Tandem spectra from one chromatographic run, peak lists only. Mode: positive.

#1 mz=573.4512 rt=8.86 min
|Ion m/z|norm. int.|
|-----|-----|
|571.8195|71|
|571.3706|100|
|570.8181|60|
|570.5936|49|
|570.3093|72|
|554.4360|44|
|539.2892|49|
|538.7904|55|
|526.8187|43|
|521.2398|53|
|510.2745|43|
|459.1935|45|
|456.2439|60|
|450.7448|53|
|449.3309|57|
|441.2663|54|
|407.0885|55|
|394.9061|43|
|371.1656|44|
|333.2091|46|
|329.2010|46|
|317.3189|46|
|291.2045|67|
|284.1254|48|
|283.2608|45|
|275.2059|47|
|250.1750|42|
|227.2092|48|
|226.9483|44|
|211.1075|51|
|177.0898|44|
|165.0262|51|
|162.0116|52|
|148.9365|42|
|133.1066|51|
|107.0518|59|

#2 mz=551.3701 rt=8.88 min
|Ion m/z|norm. int.|
|-----|-----|
|549.8375|87|
|549.3898|63|
|549.3400|63|
|549.1915|76|
|548.3633|60|
|547.8613|91|
|528.6152|71|
|528.2905|93|
|519.8240|76|
|519.3026|85|
|514.1516|76|
|509.9693|96|
|484.2094|69|
|482.2705|65|
|481.2633|100|
|467.1533|62|
|466.2851|74|
|465.2424|72|
|451.2225|60|
|408.3100|69|
|401.2056|69|
|355.0625|65|
|347.9051|85|
|327.9643|71|
|297.0801|84|
|271.0699|65|
|265.9615|66|
|263.1140|60|
|254.1812|66|
|240.9630|62|
|234.2351|78|
|217.1190|63|
|173.0782|78|
|156.0732|72|
|155.0670|74|
|130.1577|68|

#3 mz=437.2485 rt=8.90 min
|Ion m/z|norm. int.|
|-----|-----|
|435.3126|59|
|435.2496|56|
|434.2446|92|
|433.7639|82|
|416.7836|72|
|415.7161|92|
|410.8869|100|
|391.3681|64|
|386.6908|93|
|320.8633|85|
|319.1363|90|
|300.9608|71|
|300.8572|74|
|295.3169|69|
|232.9702|67|
|203.1143|90|
|199.1670|71|
|177.1218|90|
|170.9959|75|
|133.0884|79|

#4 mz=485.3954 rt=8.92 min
|Ion m/z|norm. int.|
|-----|-----|
|483.5484|53|
|483.3427|87|
|483.3042|50|
|483.2517|85|
|482.8006|50|
|482.2678|84|
|479.2401|51|
|474.2967|60|
|470.3276|64|
|454.2574|55|
|449.2551|61|
|444.2050|52|
|441.3000|100|
|420.1857|58|
|398.1905|49|
|374.4268|56|
|357.1347|50|
|329.0965|58|
|299.1616|56|
|285.1425|56|
|271.2860|52|
|265.9711|54|
|254.1398|69|
|253.1133|49|
|242.9311|62|
|223.1670|53|
|129.0501|51|
|122.0955|51|
|121.0641|53|
|113.0939|50|

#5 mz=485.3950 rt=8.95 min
|Ion m/z|norm. int.|
|-----|-----|
|483.8618|26|
|483.3511|32|
|483.2781|35|
|483.2502|36|
|483.2075|26|
|482.8271|43|
|482.3114|35|
|482.2610|52|
|475.8015|37|
|450.2426|34|
|443.2539|29|
|441.3000|30|
|429.3045|33|
|397.2305|27|
|359.1265|33|
|350.9024|28|
|349.8039|41|
|335.2607|28|
|333.1040|35|
|329.1760|31|
|319.1341|41|
|304.1443|31|
|284.1960|36|
|282.2942|30|
|279.9160|27|
|258.1454|33|
|247.2010|33|
|245.0630|28|
|226.9605|43|
|182.0888|34|
|158.9777|28|
|151.0906|33|
|129.9898|100|

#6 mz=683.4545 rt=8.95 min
|Ion m/z|norm. int.|
|-----|-----|
|681.6057|56|
|681.3833|56|
|680.4087|47|
|679.9164|90|
|679.4940|73|
|679.4555|56|
|679.3777|100|
|664.4735|43|
|650.7753|59|
|644.2448|68|
|622.4015|43|
|618.5163|55|
|614.4362|59|
|613.3398|73|
|609.2445|56|
|607.5123|43|
|599.2925|48|
|544.9966|43|
|544.8990|63|
|539.8303|59|
|523.6276|45|
|467.2694|57|
|447.9196|57|
|420.8795|58|
|380.2548|56|
|361.0783|48|
|334.3179|44|
|327.8635|56|
|318.9586|50|
|256.9609|60|
|244.1886|60|
|238.9230|64|
|226.9575|48|
|182.9623|65|
|158.9621|51|
|133.0837|56|

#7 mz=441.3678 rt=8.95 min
|Ion m/z|norm. int.|
|-----|-----|
|439.7342|83|
|439.5095|55|
|439.2488|72|
|439.2129|58|
|438.4960|59|
|438.2395|50|
|438.1454|100|
|435.2069|55|
|423.3360|51|
|418.0842|76|
|408.7845|70|
|403.2804|45|
|400.2617|70|
|399.2522|63|
|395.3177|53|
|389.4184|51|
|353.2280|62|
|315.1682|56|
|304.9672|47|
|275.1038|64|
|248.1403|49|
|241.0619|46|
|223.9941|54|
|213.8860|51|
|184.8888|70|
|158.9647|53|
|124.9986|50|

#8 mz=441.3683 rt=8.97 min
|Ion m/z|norm. int.|
|-----|-----|
|439.7847|27|
|439.5344|37|
|439.2768|100|
|439.2379|59|
|438.7756|40|
|438.7173|27|
|438.2729|37|
|438.1508|27|
|398.9338|26|
|393.3348|28|
|392.2466|30|
|383.0769|40|
|382.1546|30|
|381.3821|31|
|359.2399|31|
|352.3166|28|
|348.4325|30|
|334.8495|28|
|325.3075|27|
|305.9793|30|
|295.1974|33|
|278.2246|28|
|266.9750|30|
|262.8787|32|
|243.1268|35|
|239.1508|41|
|224.8109|27|
|217.1075|34|
|216.0183|26|
|190.9789|36|
|158.9698|31|
|151.1519|43|

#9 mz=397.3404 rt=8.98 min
|Ion m/z|norm. int.|
|-----|-----|
|395.7375|52|
|395.3893|56|
|395.2864|93|
|395.2120|91|
|394.2113|100|
|359.2814|65|
|354.3359|54|
|353.3255|44|
|352.3261|42|
|350.8356|54|
|350.2993|41|
|327.2913|55|
|327.2121|60|
|326.9746|56|
|312.2719|46|
|293.1910|42|
|289.1817|64|
|274.0294|45|
|265.2711|62|
|202.0893|46|
|193.0852|56|
|184.0757|45|
|140.0817|46|

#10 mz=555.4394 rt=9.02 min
|Ion m/z|norm. int.|
|-----|-----|
|553.8704|42|
|553.3397|41|
|553.2836|76|
|552.6490|55|
|552.3546|100|
|551.8262|55|
|550.4484|42|
|544.8522|42|
|524.8571|44|
|523.4997|41|
|520.3455|60|
|519.5107|39|
|509.4075|44|
|475.2892|42|
|469.8573|43|
|453.9055|41|
|372.2318|48|
|343.1896|51|
|318.2339|55|
|293.0679|42|
|284.2907|87|
|275.0574|63|
|248.1589|44|
|245.0597|58|
|231.1788|46|
|218.1225|50|
|217.0866|51|
|216.9195|47|
|210.1143|50|
|184.0645|49|
|158.9749|48|
|157.0514|51|
|153.0852|52|
|137.1304|51|
|129.0659|44|
|119.0889|39|

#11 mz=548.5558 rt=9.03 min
|Ion m/z|norm. int.|
|-----|-----|
|546.4105|46|
|546.2788|33|
|546.2277|27|
|545.4016|28|
|545.3521|49|
|533.4469|44|
|530.3682|32|
|530.3269|25|
|529.3805|25|
|527.9655|35|
|515.2661|30|
|504.2318|31|
|482.2692|25|
|481.2632|100|
|480.2902|41|
|410.1570|30|
|403.2242|27|
|383.4462|30|
|381.1628|36|
|371.1541|25|
|361.1499|32|
|356.0639|29|
|347.8900|33|
|305.9788|24|
|304.9849|32|
|278.1942|28|
|266.1722|36|
|264.2693|34|
|200.0578|25|
|177.0845|31|
|164.1482|29|
|160.9726|34|
|158.1003|33|
|156.0731|33|
|122.0467|25|
|121.1385|30|

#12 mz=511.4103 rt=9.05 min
|Ion m/z|norm. int.|
|-----|-----|
|509.3424|45|
|508.8137|50|
|508.3385|65|
|508.3003|52|
|508.1964|37|
|490.4151|45|
|487.8060|48|
|485.3353|39|
|477.2826|42|
|472.0985|44|
|471.1135|48|
|468.6941|60|
|443.2247|51|
|427.2137|45|
|425.1801|44|
|420.6633|41|
|419.2119|36|
|372.9926|48|
|309.9837|59|
|307.1983|55|
|306.9055|45|
|305.1584|39|
|303.1460|63|
|242.9281|89|
|239.9763|53|
|233.0795|45|
|232.1207|59|
|226.9456|51|
|213.1592|38|
|205.0384|44|
|201.0582|48|
|199.1277|58|
|177.1112|100|
|172.9788|40|
|134.0886|51|
|95.0343|42|

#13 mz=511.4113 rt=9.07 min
|Ion m/z|norm. int.|
|-----|-----|
|509.3274|34|
|509.2998|56|
|509.2552|50|
|509.2238|32|
|508.6000|30|
|508.5372|31|
|508.4878|30|
|508.3322|100|
|508.3029|47|
|506.0458|29|
|505.2316|28|
|493.2476|43|
|472.0941|39|
|471.0998|30|
|469.3317|28|
|459.2920|33|
|453.7956|40|
|446.8214|32|
|442.3246|30|
|441.2165|30|
|439.2004|39|
|381.3030|39|
|369.1869|31|
|359.1265|39|
|341.2099|32|
|324.1278|34|
|306.8897|57|
|301.1678|50|
|266.9650|39|
|265.9615|37|
|226.9455|28|
|184.8888|34|
|174.0243|32|
|172.0355|35|
|133.9826|34|
|129.9875|53|

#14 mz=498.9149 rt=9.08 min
|Ion m/z|norm. int.|
|-----|-----|
|497.3963|11|
|497.3500|9|
|497.3104|14|
|497.2703|15|
|496.4207|9|
|496.2966|11|
|496.2212|8|
|495.8402|14|
|483.2862|8|
|474.7650|11|
|464.7742|14|
|464.2768|21|
|463.7844|11|
|463.2529|16|
|456.8479|11|
|455.3184|15|
|454.3467|9|
|439.2796|9|
|406.1781|13|
|395.2307|11|
|364.8420|14|
|362.9249|26|
|337.3293|8|
|331.0122|13|
|329.1472|11|
|320.8659|13|
|303.0628|9|
|294.9648|10|
|289.9025|10|
|245.0942|12|
|232.9793|9|
|231.1276|10|
|226.9508|100|
|158.9616|23|
|129.9875|11|
|122.0974|10|

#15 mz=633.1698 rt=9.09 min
|Ion m/z|norm. int.|
|-----|-----|
|631.2850|77|
|631.0690|42|
|630.6977|49|
|630.4241|60|
|629.9085|43|
|629.4094|66|
|565.6804|45|
|519.2526|47|
|498.9144|45|
|449.1372|43|
|448.1216|79|
|447.1183|65|
|430.9151|100|
|417.2514|43|
|375.1010|58|
|374.1498|51|
|374.0981|73|
|373.1065|56|
|372.1061|77|
|371.1012|65|
|368.1783|54|
|362.9236|64|
|357.0934|47|
|334.2378|51|
|320.2389|44|
|301.1470|48|
|287.0071|49|
|236.1104|43|
|227.0474|52|
|226.9501|96|
|225.0448|61|
|224.0622|47|
|220.1267|97|
|210.0279|44|
|207.0315|81|
|205.0953|42|

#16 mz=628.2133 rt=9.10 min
|Ion m/z|norm. int.|
|-----|-----|
|626.4131|12|
|624.3710|21|
|447.1151|16|
|446.1175|29|
|445.1221|36|
|429.0915|28|
|380.9184|11|
|374.0975|18|
|373.0868|21|
|372.0988|53|
|371.1017|100|
|359.0195|20|
|357.0673|13|
|356.0739|26|
|355.0661|61|
|342.0335|12|
|341.0247|20|
|322.0714|12|
|299.0598|43|
|297.0778|32|
|286.0080|16|
|285.0103|33|
|284.0350|11|
|282.0602|22|
|281.0887|12|
|281.0518|17|
|267.9960|12|
|262.1242|11|
|244.0860|12|
|236.1236|14|
|225.0400|20|
|224.0629|30|
|223.0637|39|
|209.0143|12|
|207.0295|11|
|206.1279|11|

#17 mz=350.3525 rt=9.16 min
|Ion m/z|norm. int.|
|-----|-----|
|348.3321|61|
|348.2764|65|
|348.2355|58|
|348.1655|64|
|348.0202|55|
|344.0530|81|
|332.2695|52|
|325.7884|54|
|322.3145|61|
|322.2645|72|
|311.1197|65|
|309.2801|100|
|277.2497|57|
|271.2633|54|
|262.9947|78|
|259.0893|57|
|248.9622|81|
|237.0846|70|
|235.8028|88|
|219.1700|64|
|217.7879|71|
|217.2627|80|
|201.8828|75|
|183.2101|67|
|177.1112|91|
|167.0362|59|
|151.0956|55|
|143.0857|67|
|123.1151|58|

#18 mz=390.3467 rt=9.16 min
|Ion m/z|norm. int.|
|-----|-----|
|388.2455|56|
|388.2014|100|
|372.2271|39|
|371.2293|34|
|367.2859|38|
|362.3195|49|
|361.3256|74|
|360.3201|91|
|350.2693|48|
|349.3428|37|
|349.2691|42|
|348.1910|46|
|332.1825|36|
|331.1614|31|
|323.2116|46|
|322.8719|46|
|321.2617|36|
|287.9311|47|
|239.8064|47|
|225.0286|42|
|218.9551|38|
|185.8694|38|
|160.9903|42|
|155.1080|47|

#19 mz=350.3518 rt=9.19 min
|Ion m/z|norm. int.|
|-----|-----|
|348.3282|73|
|348.1760|76|
|348.1314|73|
|333.3146|58|
|311.1230|82|
|311.0423|58|
|304.2601|67|
|268.2570|67|
|265.9615|83|
|261.9986|58|
|261.0784|97|
|259.1501|73|
|251.0854|68|
|227.9537|70|
|217.1072|91|
|203.1738|80|
|191.1767|65|
|184.0727|64|
|158.9646|100|
|150.9146|62|
|142.1163|58|
|121.1038|76|
|111.1097|62|

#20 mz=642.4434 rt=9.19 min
|Ion m/z|norm. int.|
|-----|-----|
|640.9221|22|
|640.5013|23|
|640.4100|47|
|640.2114|7|
|639.8691|9|
|639.4988|19|
|639.4103|100|
|638.1893|9|
|631.9075|9|
|622.4362|8|
|620.4028|10|
|599.2458|11|
|581.2361|9|
|573.8531|8|
|573.3930|8|
|516.2378|8|
|509.2552|10|
|507.8420|8|
|486.2823|8|
|454.9660|10|
|453.3168|9|
|430.9178|8|
|399.8677|8|
|362.3875|8|
|284.2664|8|
|271.0863|9|
|259.1180|10|
|243.9338|8|
|239.9635|9|
|226.9485|9|
|215.1447|10|
|177.1109|8|
|165.0110|10|

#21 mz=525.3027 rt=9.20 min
|Ion m/z|norm. int.|
|-----|-----|
|523.8005|76|
|523.6458|80|
|523.4597|62|
|523.2533|66|
|523.0950|58|
|522.8084|59|
|522.7538|68|
|522.6055|68|
|522.2763|80|
|507.4117|59|
|490.3357|75|
|482.9757|59|
|467.2737|68|
|464.2939|56|
|459.9359|100|
|457.1966|56|
|434.2860|83|
|411.2700|65|
|403.2644|58|
|381.0971|59|
|353.2093|89|
|306.9263|61|
|297.2585|90|
|296.2714|56|
|291.2250|68|
|265.9583|76|
|261.0881|62|
|255.9350|69|
|255.8427|56|
|254.1463|94|
|226.9515|77|
|218.1080|55|
|207.1346|68|
|203.1001|59|
|158.9772|63|
|122.0952|94|

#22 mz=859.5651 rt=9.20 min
|Ion m/z|norm. int.|
|-----|-----|
|857.5120|63|
|856.5964|60|
|855.7661|46|
|747.5197|66|
|727.5349|53|
|727.4705|51|
|691.4240|44|
|643.4118|100|
|634.1449|54|
|619.3032|69|
|607.5417|47|
|601.4129|47|
|599.5359|44|
|584.5204|45|
|570.3176|51|
|566.8782|46|
|513.0605|48|
|509.1924|56|
|499.3147|44|
|443.2581|51|
|429.2792|45|
|421.1938|49|
|386.2487|47|
|357.1912|42|
|353.4149|57|
|320.8623|44|
|305.8816|71|
|297.1659|49|
|294.9306|42|
|240.8920|70|
|226.9538|95|
|201.1597|48|
|193.1154|55|
|158.9596|53|
|146.9825|46|
|112.0407|48|

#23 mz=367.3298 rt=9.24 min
|Ion m/z|norm. int.|
|-----|-----|
|365.2199|76|
|365.1677|44|
|365.1365|68|
|365.0989|37|
|364.2764|33|
|364.1929|42|
|362.3235|63|
|352.3540|40|
|350.1802|36|
|347.2007|44|
|329.2709|49|
|329.2374|78|
|329.1800|58|
|325.1964|42|
|297.0908|34|
|295.1873|52|
|281.6865|41|
|259.1664|39|
|252.8700|39|
|246.7417|39|
|201.0387|100|
|142.1236|38|
|139.9076|34|
|113.8740|56|

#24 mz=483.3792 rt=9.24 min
|Ion m/z|norm. int.|
|-----|-----|
|481.4384|9|
|481.3446|8|
|481.2629|100|
|481.2154|10|
|479.2061|10|
|463.8145|8|
|451.2357|9|
|445.2798|12|
|444.3315|9|
|443.2712|8|
|442.3056|9|
|441.2973|38|
|437.3350|9|
|434.9667|8|
|420.2394|10|
|417.1699|10|
|415.2461|9|
|414.2696|10|
|413.1528|11|
|400.2303|10|
|391.1953|8|
|346.9635|8|
|331.1755|12|
|329.1150|10|
|303.1047|9|
|275.0282|9|
|265.9650|10|
|247.2013|8|
|245.2253|9|
|231.0842|10|
|171.0039|10|
|165.0470|9|
|129.9831|9|

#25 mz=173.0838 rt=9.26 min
|Ion m/z|norm. int.|
|-----|-----|
|159.1029|100|
|158.8120|47|
|158.1058|54|
|156.0586|53|
|144.0847|47|

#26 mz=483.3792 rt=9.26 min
|Ion m/z|norm. int.|
|-----|-----|
|481.8231|11|
|481.2622|100|
|480.7886|10|
|480.6578|10|
|480.2522|10|
|475.0303|9|
|451.2149|15|
|445.7967|13|
|443.2967|10|
|443.1207|12|
|442.2987|16|
|441.2931|9|
|416.2849|9|
|415.2505|10|
|413.2704|10|
|412.9024|13|
|405.1651|12|
|395.1681|13|
|381.4008|14|
|380.2400|11|
|355.2169|13|
|319.1298|9|
|259.0289|9|
|255.7637|10|
|226.9506|13|
|217.1018|12|
|204.0684|11|
|193.1489|10|
|184.1163|11|
|166.0864|10|
|163.0951|9|
|155.1454|13|

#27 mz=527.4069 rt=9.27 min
|Ion m/z|norm. int.|
|-----|-----|
|525.3720|12|
|525.3411|8|
|525.2908|100|
|524.8265|8|
|524.4346|7|
|524.3253|8|
|518.8140|9|
|518.3202|8|
|508.2690|9|
|489.9622|8|
|488.8267|7|
|468.3719|7|
|460.3081|8|
|459.1734|7|
|455.1876|8|
|438.0262|8|
|396.2565|9|
|386.2026|7|
|363.1520|9|
|362.1118|8|
|357.1355|7|
|353.3147|9|
|337.3319|7|
|320.9984|7|
|320.8843|9|
|319.1404|7|
|315.7094|9|
|305.1554|10|
|252.8734|9|
|223.2537|7|
|223.0011|9|
|219.1704|7|
|216.1385|9|
|184.1729|10|
|169.0816|8|
|122.0976|8|

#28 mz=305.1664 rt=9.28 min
|Ion m/z|norm. int.|
|-----|-----|
|303.1537|46|
|303.1053|100|
|292.7277|40|
|276.0518|40|
|275.0379|39|
|244.9697|60|
|242.8599|48|
|232.0935|55|
|231.0913|39|
|220.0604|55|
|174.9415|56|
|158.9798|52|
|108.0805|72|

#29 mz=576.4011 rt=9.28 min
|Ion m/z|norm. int.|
|-----|-----|
|574.3934|96|
|574.3145|79|
|573.9123|48|
|573.8323|52|
|573.4448|92|
|573.3350|100|
|573.3026|89|
|573.0339|39|
|572.9196|55|
|565.8951|40|
|520.3369|55|
|507.0668|39|
|489.9967|40|
|450.2681|47|
|443.8951|40|
|443.2876|42|
|400.2180|44|
|385.3657|38|
|374.0807|56|
|373.3462|43|
|355.2505|52|
|349.1866|40|
|334.1870|43|
|329.2122|40|
|305.1723|41|
|276.9417|52|
|276.1476|47|
|273.0224|40|
|238.1672|43|
|227.1404|42|
|226.9516|40|
|222.1430|42|
|133.9804|42|
|133.0890|44|

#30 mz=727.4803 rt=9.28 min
|Ion m/z|norm. int.|
|-----|-----|
|725.4445|100|
|723.5061|36|
|693.9218|50|
|687.4750|41|
|686.9379|38|
|686.4566|55|
|685.4422|37|
|682.3933|38|
|680.6794|42|
|661.8915|45|
|660.3723|45|
|657.6909|39|
|657.3578|38|
|643.8259|38|
|623.8667|44|
|604.7940|43|
|593.0215|36|
|592.8278|43|
|590.0120|41|
|587.9937|38|
|543.7156|54|
|522.5447|38|
|493.2742|38|
|474.4487|38|
|470.5523|39|
|456.2699|44|
|434.2322|42|
|422.1907|46|
|416.0123|39|
|385.2408|46|
|367.3163|39|
|356.2520|42|
|329.2447|38|
|311.2144|38|
|285.0620|51|
|184.0709|77|

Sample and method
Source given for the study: Homo sapiens
Acquired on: maXis
Preparation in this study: Samples extracted with ethyl acetate or methanol; analysed by LC-MS/MS on a maXis qTOF instrument.
Extract: ethyl acetate
Clinical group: cystic fibrosis
Study: Lung cysticFibrosis tandemMS
MassIVE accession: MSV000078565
